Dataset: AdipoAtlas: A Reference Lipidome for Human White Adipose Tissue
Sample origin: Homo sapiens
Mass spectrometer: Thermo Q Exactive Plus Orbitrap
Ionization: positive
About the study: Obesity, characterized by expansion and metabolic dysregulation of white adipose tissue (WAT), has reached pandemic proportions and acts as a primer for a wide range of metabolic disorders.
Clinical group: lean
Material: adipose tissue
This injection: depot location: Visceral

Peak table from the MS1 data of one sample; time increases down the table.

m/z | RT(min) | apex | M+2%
226.951 | 26.98 | 2.5e6 | -
159.011 | 26.99 | 3.4e6 | -
149.023 | 26.99 | 2.0e6 | -
232.120 | 27.00 | 1.4e6 | -
223.096 | 27.02 | 1.2e6 | -
223.096 | 27.07 | 1.1e6 | -
214.085 | 27.08 | 2.3e6 | -
146.980 | 27.09 | 1.1e6 | -
100.076 | 27.13 | 5.9e6 | -
144.982 | 27.13 | 2.9e6 | -
102.092 | 27.13 | 2.4e6 | -
114.092 | 27.13 | 1.2e6 | -
212.074 | 27.15 | 2.5e6 | -
149.023 | 27.15 | 2.1e6 | -
1202.835 | 27.15 | 5.7e5 | -
1204.334 | 27.16 | 1.0e6 | -
177.055 | 27.18 | 2.4e6 | -
223.096 | 27.19 | 1.2e6 | -
233.112 | 27.20 | 6.5e5 | -
144.982 | 27.20 | 2.7e6 | -
149.023 | 27.20 | 2.0e6 | -
1203.335 | 27.21 | 7.8e5 | -
114.092 | 27.22 | 1.2e6 | -
102.092 | 27.23 | 3.0e6 | -
1204.834 | 27.23 | 7.5e5 | 27
223.096 | 27.24 | 1.2e6 | -
160.023 | 27.25 | 8.6e5 | -
118.065 | 27.26 | 1.8e6 | -
144.982 | 27.26 | 2.7e6 | -
114.092 | 27.27 | 1.2e6 | -
118.065 | 27.31 | 1.7e6 | -
223.097 | 27.33 | 1.2e6 | -
141.000 | 27.34 | 5.9e6 | -
118.065 | 27.35 | 1.9e6 | -
144.982 | 27.36 | 2.6e6 | -
121.123 | 27.37 | 2.1e6 | -
146.980 | 27.37 | 1.1e6 | -
158.964 | 27.37 | 7.5e5 | -
159.011 | 27.39 | 3.0e6 | -
214.085 | 27.39 | 2.4e6 | -
214.095 | 27.39 | 2.0e6 | -
214.085 | 27.41 | 1.8e6 | -
118.065 | 27.43 | 1.8e6 | -
125.986 | 27.44 | 1.2e6 | -
158.964 | 27.44 | 8.7e5 | -
177.055 | 27.45 | 2.7e6 | -
149.023 | 27.45 | 2.3e6 | -
223.097 | 27.45 | 1.4e6 | -
216.923 | 27.45 | 7.1e5 | -
159.011 | 27.45 | 3.2e6 | -
102.092 | 27.45 | 2.7e6 | -
158.154 | 27.45 | 7.2e5 | -
103.956 | 27.46 | 1.2e6 | -
171.149 | 27.46 | 8.5e5 | -
226.951 | 27.47 | 4.5e6 | 2
114.092 | 27.47 | 1.6e6 | -
158.964 | 27.47 | 9.9e5 | -
121.966 | 27.47 | 8.8e5 | -
145.017 | 27.48 | 1.7e6 | -
430.914 | 27.48 | 9.9e5 | -
362.926 | 27.48 | 9.4e5 | -
236.072 | 27.49 | 3.4e6 | 5
212.074 | 27.49 | 2.8e6 | -
152.947 | 27.49 | 8.1e5 | -
171.149 | 27.49 | 7.9e5 | -
102.128 | 27.49 | 7.4e5 | -
272.944 | 27.49 | 6.6e5 | -
105.954 | 27.50 | 3.1e6 | -
252.046 | 27.50 | 2.4e6 | -
189.097 | 27.50 | 1.8e6 | 15
170.066 | 27.50 | 1.7e6 | 16
424.897 | 27.50 | 6.3e5 | -
194.118 | 27.50 | 5.8e5 | -
159.011 | 27.51 | 3.4e6 | -
356.909 | 27.51 | 7.1e5 | -
164.921 | 27.51 | 6.0e5 | -
125.986 | 27.52 | 4.0e6 | -
214.095 | 27.52 | 2.2e6 | -
288.922 | 27.52 | 2.0e6 | -
220.935 | 27.52 | 1.5e6 | -
113.108 | 27.52 | 5.9e5 | -
350.892 | 27.53 | 1.5e6 | -
152.947 | 27.53 | 9.8e5 | -
418.880 | 27.53 | 8.6e5 | -
141.000 | 27.54 | 5.8e6 | -
215.089 | 27.54 | 2.2e6 | -
118.065 | 27.54 | 2.2e6 | -
215.095 | 27.54 | 8.5e5 | -
160.023 | 27.55 | 9.8e5 | -
300.916 | 27.55 | 6.6e5 | -
480.850 | 27.56 | 7.2e5 | -
282.905 | 27.57 | 1.4e6 | -
183.044 | 27.57 | 8.3e5 | -
205.075 | 27.58 | 5.9e6 | -
223.085 | 27.58 | 1.1e6 | -
246.101 | 27.58 | 1.1e6 | -
316.002 | 27.58 | 7.4e5 | -
542.821 | 27.58 | 6.3e5 | -
235.913 | 27.58 | 1.1e6 | -
171.149 | 27.58 | 9.2e5 | -
412.863 | 27.58 | 8.1e5 | -
214.096 | 27.59 | 1.4e6 | -
274.975 | 27.59 | 1.0e6 | -
160.023 | 27.59 | 6.5e5 | -
101.080 | 27.60 | 8.0e5 | -
227.070 | 27.60 | 6.5e5 | -
163.028 | 27.61 | 4.2e6 | -
143.997 | 27.61 | 2.9e6 | -
118.065 | 27.61 | 2.3e6 | -
204.054 | 27.61 | 1.8e6 | -
232.928 | 27.61 | 1.1e6 | -
292.986 | 27.61 | 8.7e5 | -
122.987 | 27.61 | 5.7e5 | -
255.944 | 27.62 | 1.5e6 | -
233.915 | 27.62 | 9.3e5 | -
214.918 | 27.63 | 2.2e6 | -
133.960 | 27.63 | 1.7e6 | -
122.970 | 27.63 | 8.0e5 | -
344.875 | 27.63 | 7.6e5 | -
273.955 | 27.63 | 6.8e5 | -
474.833 | 27.64 | 7.9e5 | -
362.886 | 27.64 | 7.1e5 | -
246.876 | 27.64 | 6.3e5 | -
185.023 | 27.64 | 6.1e5 | -
122.987 | 27.65 | 5.8e5 | -
131.962 | 27.65 | 4.4e6 | -
118.065 | 27.65 | 2.6e6 | -
224.128 | 27.65 | 2.0e6 | -
266.961 | 27.65 | 1.1e6 | 103
129.979 | 27.65 | 5.7e5 | -
140.997 | 27.66 | 6.6e5 | -
145.040 | 27.66 | 5.9e5 | -
242.881 | 27.67 | 2.3e6 | -
254.908 | 27.67 | 2.3e6 | 26
244.879 | 27.67 | 2.0e6 | -
147.977 | 27.67 | 1.9e6 | -
144.749 | 27.67 | 5.9e5 | -
145.979 | 27.68 | 3.9e6 | -
149.953 | 27.68 | 1.6e6 | -
214.084 | 27.68 | 1.4e6 | -
214.085 | 27.68 | 1.2e6 | -
252.909 | 27.69 | 2.7e6 | -
153.948 | 27.69 | 7.1e5 | -
224.914 | 27.71 | 2.0e6 | -
226.913 | 27.71 | 1.9e6 | -
190.979 | 27.71 | 1.5e6 | -
149.953 | 27.72 | 1.6e6 | -
144.985 | 27.73 | 3.6e6 | -
146.983 | 27.73 | 1.5e6 | -
192.976 | 27.73 | 8.4e5 | 55
148.953 | 27.74 | 6.1e5 | -
144.979 | 27.76 | 3.1e6 | 43
118.065 | 27.76 | 2.7e6 | -
151.950 | 27.76 | 9.8e5 | -
141.000 | 27.77 | 3.5e6 | -
145.017 | 27.77 | 1.1e6 | -
144.978 | 27.77 | 1.0e6 | -
144.985 | 27.82 | 2.9e6 | -
144.979 | 27.84 | 2.3e6 | -
214.095 | 27.90 | 7.1e5 | -
144.979 | 27.90 | 1.9e6 | -
171.149 | 27.91 | 7.5e5 | -
102.092 | 27.93 | 2.0e6 | -
118.065 | 27.94 | 2.5e6 | -
131.962 | 27.94 | 2.2e6 | -
214.084 | 27.96 | 8.2e5 | -
141.000 | 27.97 | 3.0e6 | -
118.065 | 27.97 | 2.5e6 | -
214.085 | 27.97 | 5.7e5 | -
167.013 | 28.00 | 2.1e6 | -
102.092 | 28.01 | 1.5e6 | -
146.983 | 28.02 | 5.9e5 | -
214.095 | 28.03 | 6.7e5 | -
145.979 | 28.03 | 1.5e6 | -
228.069 | 28.03 | 7.2e5 | -
146.977 | 28.03 | 5.7e5 | -
118.065 | 28.06 | 2.2e6 | -
167.013 | 28.07 | 1.6e6 | -
131.962 | 28.09 | 1.3e6 | -
164.013 | 28.11 | 1.9e6 | -
214.084 | 28.11 | 7.0e5 | -
141.000 | 28.12 | 2.8e6 | -
118.065 | 28.12 | 2.3e6 | -
133.960 | 28.12 | 5.9e5 | -
220.935 | 28.14 | 7.3e5 | -
147.984 | 28.15 | 2.8e6 | -
164.013 | 28.15 | 1.9e6 | -
199.189 | 28.16 | 1.4e6 | -
114.092 | 28.16 | 8.4e5 | -
102.092 | 28.19 | 1.7e6 | -
220.935 | 28.19 | 6.3e5 | -
131.962 | 28.21 | 1.0e6 | -
102.092 | 28.22 | 1.6e6 | -
114.092 | 28.22 | 8.1e5 | -
125.986 | 28.23 | 2.4e6 | -
123.965 | 28.24 | 3.0e6 | -
215.089 | 28.25 | 8.0e5 | -
118.065 | 28.29 | 2.4e6 | -
214.084 | 28.29 | 6.4e5 | -
100.076 | 28.32 | 5.4e6 | -
